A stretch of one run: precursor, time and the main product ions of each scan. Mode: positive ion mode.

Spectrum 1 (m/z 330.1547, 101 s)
145.018; 14 / 180.079; 3 / 186.020; 34 / 207.133; 100 / 213.181; 3 / 245.104; 4 / 250.964; 3 / 253.176; 4 / 258.176; 3 / 268.261; 8 / 269.239; 4 / 270.154; 3 / 271.341; 3 / 272.201; 11 / 302.960; 8 / 312.048; 18 / 313.109; 12 / 320.826; 4

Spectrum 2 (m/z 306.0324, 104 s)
120.982; 13 / 138.993; 36 / 148.988; 10 / 226.886; 3 / 247.978; 1 / 265.991; 7 / 275.986; 2 / 288.023; 1 / 306.033; 100

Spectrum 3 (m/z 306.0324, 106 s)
97.076; 15 / 136.893; 15 / 166.029; 21 / 177.173; 23 / 200.055; 37 / 220.885; 14 / 242.901; 65 / 244.216; 53 / 245.061; 22 / 248.220; 13 / 269.987; 15 / 271.103; 14 / 273.204; 12 / 277.320; 15 / 278.240; 40 / 278.893; 79 / 288.167; 100 / 289.104; 100

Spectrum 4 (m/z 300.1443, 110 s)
106.070; 9 / 111.060; 3 / 114.104; 6 / 142.942; 6 / 162.942; 3 / 167.800; 17 / 172.032; 5 / 191.160; 4 / 199.088; 5 / 207.008; 7 / 214.844; 3 / 228.019; 5 / 235.925; 6 / 240.173; 5 / 241.808; 6 / 265.899; 4 / 282.249; 90 / 283.027; 100

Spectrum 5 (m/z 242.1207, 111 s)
102.039; 6 / 109.141; 12 / 112.952; 11 / 142.166; 5 / 145.109; 5 / 165.078; 4 / 182.080; 19 / 183.913; 15 / 189.171; 7 / 196.145; 21 / 199.014; 4 / 200.908; 7 / 202.201; 4 / 207.234; 4 / 214.272; 12 / 224.103; 100 / 225.092; 49 / 233.231; 9

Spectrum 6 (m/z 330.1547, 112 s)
124.085; 4 / 137.066; 3 / 145.052; 10 / 186.087; 37 / 187.100; 5 / 207.034; 100 / 240.089; 3 / 258.273; 9 / 268.231; 4 / 270.026; 5 / 271.283; 5 / 272.137; 7 / 289.282; 6 / 295.248; 7 / 302.863; 7 / 311.301; 7 / 312.333; 18 / 313.210; 14

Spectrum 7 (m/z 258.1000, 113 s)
98.912; 12 / 106.116; 6 / 112.034; 9 / 169.075; 19 / 171.106; 6 / 177.182; 6 / 182.967; 10 / 184.177; 16 / 186.073; 16 / 198.141; 11 / 199.257; 9 / 212.244; 8 / 217.009; 14 / 223.111; 45 / 239.212; 15 / 240.212; 35 / 241.193; 100 / 248.728; 20

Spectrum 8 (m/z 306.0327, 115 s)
120.982; 12 / 138.993; 34 / 148.988; 9 / 226.886; 2 / 247.978; 1 / 265.990; 8 / 275.986; 2 / 288.022; 2 / 306.033; 100

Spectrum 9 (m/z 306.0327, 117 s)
101.077; 18 / 120.898; 24 / 193.169; 12 / 218.264; 20 / 220.223; 13 / 221.016; 25 / 237.247; 11 / 243.026; 42 / 246.298; 10 / 247.267; 15 / 260.265; 17 / 261.218; 24 / 264.137; 24 / 271.187; 14 / 279.021; 61 / 287.123; 24 / 288.263; 100 / 289.298; 93

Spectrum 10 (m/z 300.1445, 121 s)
93.042; 10 / 97.117; 5 / 106.057; 7 / 143.988; 6 / 168.068; 43 / 174.120; 7 / 179.011; 4 / 200.083; 5 / 204.838; 11 / 227.066; 4 / 240.988; 5 / 242.081; 5 / 254.208; 22 / 256.188; 6 / 264.997; 14 / 282.070; 61 / 283.058; 100 / 283.936; 7

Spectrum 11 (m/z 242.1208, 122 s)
81.039; 2 / 83.081; 6 / 124.996; 2 / 149.110; 4 / 156.206; 6 / 182.106; 25 / 184.149; 9 / 196.135; 13 / 198.171; 2 / 199.057; 6 / 200.033; 7 / 201.016; 49 / 205.178; 10 / 220.831; 6 / 223.239; 26 / 224.076; 100 / 225.195; 38 / 236.940; 11

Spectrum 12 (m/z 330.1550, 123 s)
145.043; 6 / 165.085; 5 / 185.933; 37 / 206.196; 7 / 207.035; 100 / 223.094; 3 / 244.779; 3 / 258.284; 5 / 270.110; 3 / 270.972; 7 / 272.248; 10 / 294.285; 4 / 295.068; 3 / 302.858; 9 / 311.274; 2 / 312.174; 8 / 313.070; 21 / 320.854; 6

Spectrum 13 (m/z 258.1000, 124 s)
119.043; 4 / 153.083; 9 / 180.170; 5 / 184.110; 11 / 185.999; 9 / 187.012; 6 / 198.145; 11 / 199.797; 8 / 207.931; 5 / 211.208; 7 / 213.086; 5 / 215.120; 5 / 216.975; 6 / 226.195; 5 / 230.171; 19 / 235.864; 5 / 240.225; 39 / 241.084; 100

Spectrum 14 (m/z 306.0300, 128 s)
85.073; 16 / 171.136; 10 / 202.033; 14 / 208.019; 8 / 212.102; 11 / 243.063; 19 / 246.282; 8 / 247.814; 12 / 250.263; 8 / 251.309; 10 / 264.056; 26 / 265.007; 8 / 270.054; 43 / 271.157; 18 / 278.929; 100 / 288.236; 74 / 289.076; 78 / 296.804; 9

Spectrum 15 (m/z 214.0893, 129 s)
71.101; 3 / 89.074; 3 / 97.028; 4 / 112.068; 2 / 114.139; 5 / 136.960; 6 / 142.100; 13 / 153.011; 6 / 155.193; 6 / 156.926; 8 / 157.999; 48 / 172.057; 55 / 178.211; 7 / 180.020; 5 / 182.944; 4 / 186.021; 11 / 196.076; 100 / 197.147; 79

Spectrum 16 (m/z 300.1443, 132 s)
161.052; 4 / 198.144; 7 / 200.053; 7 / 217.759; 6 / 218.995; 30 / 223.021; 12 / 236.947; 71 / 240.060; 9 / 254.169; 10 / 255.214; 17 / 256.173; 4 / 257.140; 5 / 258.150; 10 / 265.135; 17 / 268.875; 51 / 272.160; 8 / 282.135; 41 / 283.124; 100

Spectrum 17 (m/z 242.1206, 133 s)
99.104; 4 / 106.034; 5 / 123.110; 5 / 126.158; 6 / 138.182; 7 / 142.034; 13 / 146.832; 5 / 170.198; 5 / 178.218; 12 / 182.223; 44 / 196.210; 10 / 199.157; 7 / 206.138; 6 / 210.064; 9 / 211.205; 11 / 214.098; 11 / 224.184; 100 / 225.112; 46

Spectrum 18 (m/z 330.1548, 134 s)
145.005; 11 / 169.071; 6 / 186.006; 33 / 207.020; 100 / 238.086; 7 / 268.051; 7 / 269.907; 9 / 271.132; 8 / 272.144; 8 / 283.158; 7 / 284.143; 6 / 286.012; 9 / 295.152; 8 / 298.169; 15 / 299.050; 7 / 311.041; 10 / 312.144; 53 / 313.131; 55

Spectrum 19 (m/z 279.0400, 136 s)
149.002; 4 / 182.988; 52 / 196.993; 45 / 200.954; 69 / 204.991; 15 / 214.989; 90 / 229.009; 21 / 242.970; 21 / 246.925; 58 / 260.936; 100

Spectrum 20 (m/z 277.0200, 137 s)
98.984; 3 / 117.010; 4 / 147.021; 6 / 151.015; 4 / 165.031; 5 / 181.026; 17 / 195.042; 3 / 199.037; 100 / 213.052; 18 / 244.997; 85 / 259.013; 14 / 277.024; 36

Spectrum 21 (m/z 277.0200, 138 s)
199.084; 76 / 213.077; 14 / 218.166; 3 / 219.264; 4 / 245.027; 100 / 259.153; 17

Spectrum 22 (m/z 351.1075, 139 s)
143.059; 18 / 162.074; 17 / 171.105; 51 / 172.021; 22 / 210.137; 79 / 211.140; 40 / 214.072; 16 / 218.074; 74 / 275.057; 20 / 291.272; 57 / 293.021; 79 / 303.285; 28 / 304.228; 22 / 319.087; 35 / 331.165; 23 / 332.395; 43 / 333.366; 100 / 337.018; 31

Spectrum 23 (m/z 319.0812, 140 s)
91.114; 4 / 124.854; 5 / 180.056; 5 / 188.071; 26 / 191.017; 9 / 250.975; 6 / 256.097; 99 / 274.108; 8 / 284.092; 37 / 301.119; 10 / 302.102; 100

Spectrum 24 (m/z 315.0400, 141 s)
187.082; 5 / 219.144; 2 / 253.097; 3 / 254.147; 9 / 255.183; 12 / 269.317; 5 / 283.027; 74 / 287.138; 64 / 297.135; 100 / 298.259; 5 / 300.287; 4

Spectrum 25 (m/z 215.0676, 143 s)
83.098; 18 / 96.933; 9 / 100.984; 26 / 118.950; 100 / 136.957; 4 / 164.955; 11 / 182.922; 3 / 185.057; 3 / 196.993; 4

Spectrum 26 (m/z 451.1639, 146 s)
331.092; 3 / 387.111; 43 / 394.175; 3 / 395.033; 100 / 433.067; 37

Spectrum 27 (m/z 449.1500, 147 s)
260.992; 5 / 337.023; 34 / 393.086; 100 / 449.146; 12

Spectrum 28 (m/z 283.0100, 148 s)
88.984; 56 / 132.988; 89 / 177.074; 100 / 195.062; 18 / 221.050; 8 / 223.184; 3 / 239.094; 13 / 241.192; 2 / 265.099; 21 / 266.191; 3

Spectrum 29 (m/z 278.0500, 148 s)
93.111; 21 / 146.118; 25 / 183.042; 52 / 200.040; 100 / 229.001; 37 / 246.001; 76 / 261.029; 55

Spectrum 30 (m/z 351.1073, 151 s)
122.948; 12 / 171.125; 57 / 171.974; 40 / 183.151; 31 / 197.099; 8 / 209.122; 12 / 210.137; 15 / 211.117; 31 / 218.182; 34 / 219.161; 14 / 235.143; 33 / 238.151; 11 / 265.172; 14 / 290.890; 16 / 293.096; 100 / 305.987; 10 / 317.064; 13 / 333.178; 83

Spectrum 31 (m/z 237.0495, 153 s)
104.056; 50 / 107.135; 5 / 118.870; 27 / 138.046; 9 / 151.153; 7 / 158.939; 14 / 163.207; 14 / 164.013; 9 / 179.080; 14 / 184.007; 5 / 191.138; 12 / 193.129; 7 / 194.167; 7 / 201.091; 5 / 205.015; 100 / 209.167; 13 / 218.101; 10 / 219.139; 59

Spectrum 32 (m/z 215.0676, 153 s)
71.086; 6 / 83.030; 16 / 96.952; 9 / 101.030; 22 / 118.998; 100 / 137.057; 3 / 165.118; 10 / 183.063; 4 / 185.068; 3 / 197.144; 5

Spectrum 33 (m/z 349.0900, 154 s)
88.051; 56 / 161.112; 9 / 209.214; 14 / 261.084; 15 / 262.291; 36 / 267.068; 28 / 274.162; 11 / 277.210; 11 / 285.321; 9 / 289.209; 17 / 291.065; 30 / 293.008; 13 / 303.138; 14 / 313.202; 18 / 317.247; 44 / 331.081; 100 / 332.087; 16 / 341.004; 18

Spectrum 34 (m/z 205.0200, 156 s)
60.030; 3 / 101.098; 4 / 104.078; 12 / 120.982; 3 / 122.004; 3 / 132.992; 7 / 145.033; 6 / 146.161; 8 / 147.174; 3 / 148.916; 44 / 159.156; 15 / 172.121; 10 / 173.105; 3 / 177.118; 12 / 187.186; 39 / 188.018; 100

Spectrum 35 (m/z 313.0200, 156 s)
124.112; 2 / 146.094; 1 / 168.102; 6 / 169.105; 1 / 181.084; 2 / 190.084; 28 / 191.087; 4 / 235.034; 1 / 271.166; 1 / 313.021; 100

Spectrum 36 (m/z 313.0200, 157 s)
123.037; 9 / 137.008; 4 / 146.074; 5 / 181.027; 32 / 182.987; 12 / 190.010; 100 / 191.105; 21 / 195.089; 11 / 226.923; 15 / 231.083; 16 / 253.063; 9 / 255.109; 17 / 267.198; 4 / 269.079; 15 / 271.248; 5 / 281.158; 10 / 283.011; 4 / 295.131; 20

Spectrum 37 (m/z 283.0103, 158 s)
89.080; 64 / 125.057; 8 / 133.052; 100 / 150.076; 11 / 168.895; 9 / 177.108; 87 / 195.141; 22 / 197.092; 10 / 209.245; 14 / 223.132; 17 / 225.143; 12 / 239.136; 21 / 247.278; 16 / 251.189; 10 / 255.219; 7 / 264.140; 6 / 265.170; 73 / 266.098; 15

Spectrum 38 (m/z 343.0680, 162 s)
122.873; 5 / 180.977; 3 / 197.015; 8 / 197.993; 5 / 210.890; 10 / 213.017; 3 / 243.030; 3 / 254.129; 4 / 255.050; 24 / 261.084; 10 / 265.058; 2 / 269.017; 6 / 283.036; 4 / 300.906; 33 / 310.961; 100 / 325.028; 5

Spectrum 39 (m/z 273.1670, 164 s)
108.910; 6 / 126.979; 5 / 128.922; 9 / 139.021; 11 / 141.124; 9 / 147.001; 11 / 189.005; 14 / 191.116; 17 / 197.999; 8 / 201.067; 11 / 213.064; 21 / 215.082; 7 / 226.884; 9 / 241.051; 100 / 243.098; 6 / 245.293; 12 / 255.260; 29 / 256.120; 10

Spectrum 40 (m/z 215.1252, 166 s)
71.090; 18 / 73.042; 5 / 83.068; 26 / 96.982; 13 / 101.079; 20 / 114.105; 5 / 119.049; 100 / 123.945; 3 / 132.933; 4 / 137.061; 4 / 141.086; 4 / 145.019; 6 / 165.019; 16 / 173.013; 3 / 175.962; 2 / 183.110; 28 / 197.074; 23 / 198.057; 7

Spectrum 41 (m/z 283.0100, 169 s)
104.992; 1 / 133.086; 2 / 177.112; 1 / 185.077; 1 / 195.098; 1 / 208.130; 2 / 209.078; 2 / 226.076; 1 / 229.095; 1 / 241.097; 6 / 255.112; 2 / 283.010; 100

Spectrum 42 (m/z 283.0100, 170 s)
89.085; 18 / 123.063; 21 / 132.955; 35 / 139.068; 9 / 153.064; 8 / 176.980; 45 / 195.063; 12 / 209.039; 18 / 223.120; 24 / 225.180; 12 / 237.209; 14 / 239.009; 19 / 241.165; 12 / 247.190; 15 / 251.185; 13 / 255.081; 9 / 265.084; 100 / 266.028; 12

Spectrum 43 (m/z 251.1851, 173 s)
117.091; 12 / 120.982; 2 / 125.060; 2 / 138.993; 8 / 193.085; 2 / 209.118; 2 / 209.914; 9 / 227.925; 100 / 233.115; 3 / 233.153; 2 / 237.921; 54

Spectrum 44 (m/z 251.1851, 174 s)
99.099; 2 / 101.022; 6 / 115.025; 4 / 117.011; 100 / 123.040; 3 / 135.002; 15 / 175.046; 73 / 193.156; 20 / 209.131; 8 / 215.116; 3 / 233.118; 31

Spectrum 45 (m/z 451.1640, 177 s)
382.989; 9 / 387.171; 27 / 395.061; 100 / 433.110; 24

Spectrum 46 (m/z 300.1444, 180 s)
167.053; 6 / 168.072; 7 / 170.011; 6 / 212.134; 6 / 224.092; 3 / 225.087; 4 / 240.145; 5 / 242.066; 15 / 244.173; 3 / 254.113; 6 / 255.240; 4 / 259.292; 10 / 263.072; 4 / 264.920; 11 / 268.070; 4 / 277.159; 9 / 282.090; 40 / 283.206; 100

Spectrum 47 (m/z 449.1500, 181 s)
260.993; 7 / 328.834; 3 / 337.024; 33 / 393.086; 100 / 449.147; 21

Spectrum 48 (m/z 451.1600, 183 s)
117.010; 3 / 135.021; 3 / 147.021; 2 / 165.031; 16 / 175.015; 6 / 231.078; 8 / 275.068; 4 / 313.120; 5 / 321.029; 6 / 331.131; 100 / 339.040; 14 / 369.183; 9 / 377.092; 42 / 387.194; 61 / 395.102; 99 / 433.154; 57 / 451.165; 48

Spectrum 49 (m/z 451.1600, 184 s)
331.187; 5 / 377.116; 2 / 387.187; 64 / 395.106; 100 / 433.176; 55

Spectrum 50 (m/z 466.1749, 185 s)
136.150; 2 / 227.926; 8 / 237.920; 3 / 286.810; 2 / 337.024; 23 / 368.771; 2 / 386.797; 2 / 393.086; 100 / 425.843; 8 / 443.855; 13 / 449.145; 10

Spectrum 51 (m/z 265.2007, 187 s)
59.074; 36 / 114.975; 4 / 116.966; 100 / 122.981; 3 / 130.985; 27 / 148.988; 31 / 175.018; 95 / 189.141; 6 / 190.999; 4 / 205.143; 6 / 206.066; 25 / 207.061; 23 / 219.026; 5 / 223.119; 4 / 229.107; 4 / 233.058; 16 / 237.212; 3 / 247.100; 28

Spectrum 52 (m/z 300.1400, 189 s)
99.096; 24 / 134.087; 10 / 144.051; 9 / 168.088; 23 / 210.858; 11 / 212.037; 30 / 223.242; 10 / 224.224; 23 / 227.076; 10 / 237.216; 10 / 240.177; 13 / 241.145; 57 / 242.084; 13 / 254.004; 15 / 260.013; 15 / 268.215; 10 / 281.344; 9 / 283.082; 100

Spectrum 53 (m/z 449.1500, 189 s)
260.992; 8 / 328.833; 19 / 337.024; 33 / 358.899; 7 / 360.897; 6 / 393.086; 100 / 409.787; 16 / 419.782; 7 / 430.779; 3

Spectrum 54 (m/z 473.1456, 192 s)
197.005; 9 / 342.853; 11 / 353.196; 10 / 371.164; 15 / 373.088; 47 / 383.156; 10 / 388.220; 9 / 399.020; 12 / 409.066; 100 / 410.133; 30 / 412.769; 14 / 415.135; 14 / 417.046; 31 / 437.249; 14 / 441.116; 20 / 454.463; 12 / 455.281; 73 / 456.261; 17

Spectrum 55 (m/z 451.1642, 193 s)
331.152; 4 / 386.468; 3 / 387.187; 55 / 395.075; 100 / 433.132; 52

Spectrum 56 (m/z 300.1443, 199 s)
99.084; 10 / 100.041; 12 / 106.054; 12 / 127.050; 9 / 152.140; 9 / 169.110; 9 / 226.148; 8 / 236.268; 11 / 237.094; 8 / 240.156; 13 / 240.932; 10 / 259.115; 8 / 265.016; 31 / 268.326; 20 / 269.218; 9 / 273.136; 10 / 282.300; 100 / 283.195; 66

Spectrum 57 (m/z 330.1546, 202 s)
85.055; 8 / 168.072; 5 / 182.135; 5 / 186.107; 30 / 206.971; 100 / 257.972; 9 / 268.280; 7 / 269.248; 10 / 270.069; 31 / 271.246; 15 / 272.134; 7 / 295.186; 19 / 297.187; 8 / 298.143; 11 / 311.124; 9 / 312.247; 33 / 313.155; 21 / 320.875; 5

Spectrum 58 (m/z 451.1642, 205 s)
331.171; 5 / 377.084; 2 / 387.189; 54 / 395.110; 100 / 433.155; 47

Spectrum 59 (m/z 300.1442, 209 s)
123.020; 4 / 149.021; 4 / 167.973; 8 / 171.836; 6 / 199.037; 7 / 205.135; 5 / 214.105; 12 / 222.981; 4 / 236.206; 10 / 241.177; 19 / 244.106; 4 / 254.264; 16 / 258.093; 12 / 264.194; 14 / 268.115; 14 / 272.116; 5 / 282.161; 80 / 283.114; 100

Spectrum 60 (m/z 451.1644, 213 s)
331.135; 4 / 377.112; 2 / 386.463; 2 / 387.168; 50 / 395.065; 100 / 433.089; 48

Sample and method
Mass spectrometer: LTQ Velos ETD
Run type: pooled QC
Method: LC-MS/MS lipidomics positive mode
Project: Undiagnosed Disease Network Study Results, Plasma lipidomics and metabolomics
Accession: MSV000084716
